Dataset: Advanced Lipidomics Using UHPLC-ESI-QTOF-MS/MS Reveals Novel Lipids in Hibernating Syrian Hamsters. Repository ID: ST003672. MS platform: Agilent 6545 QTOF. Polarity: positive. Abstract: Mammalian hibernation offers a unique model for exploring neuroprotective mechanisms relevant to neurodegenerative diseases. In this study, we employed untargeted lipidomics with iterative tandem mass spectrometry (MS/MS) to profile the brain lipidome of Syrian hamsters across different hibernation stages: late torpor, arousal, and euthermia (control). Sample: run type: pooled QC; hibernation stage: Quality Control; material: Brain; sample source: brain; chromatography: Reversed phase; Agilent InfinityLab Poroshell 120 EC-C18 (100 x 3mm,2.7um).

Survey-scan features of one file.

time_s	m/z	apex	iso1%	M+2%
860	754.728	1.2e3	-	-
860	759.679	1.1e3	-	-
861	862.784	1.5e3	-	-
861	477.368	8.5e2	-	-
861	565.559	7.9e2	-	-
862	995.859	2.7e3	72	-
862	711.547	1.6e3	51	-
862	968.846	1.0e3	-	-
862	212.201	9.6e2	-	-
862	369.350	7.7e2	-	-
865	964.934	9.0e2	71	-
866	388.318	1.4e3	-	-
866	920.910	1.1e3	76	-
870	171.157	2.1e3	-	-
872	876.801	5.7e3	-	-
872	907.772	2.7e3	71	27
872	897.731	2.6e3	66	21
873	156.138	7.7e3	-	-
873	850.785	5.5e3	-	-
873	902.816	4.7e3	-	-
873	881.756	2.9e3	66	19
873	923.746	2.4e3	66	30
873	855.741	2.1e3	56	-
873	871.714	2.0e3	72	28
873	364.342	9.0e2	-	-
874	105.029	4.3e3	-	-
875	829.725	5.3e3	58	21
875	845.699	4.9e3	60	25
875	128.126	1.2e3	-	-
875	399.356	9.5e2	-	-
878	157.170	2.3e3	-	-
878	809.769	1.1e3	-	-
880	332.331	4.6e3	-	-
882	453.398	1.2e3	-	-
882	589.530	1.0e3	-	-
882	779.760	8.7e2	65	-
883	100.113	1.4e3	-	-
883	449.395	1.1e3	-	-
883	409.372	8.5e2	-	-
884	355.033	7.8e2	-	-
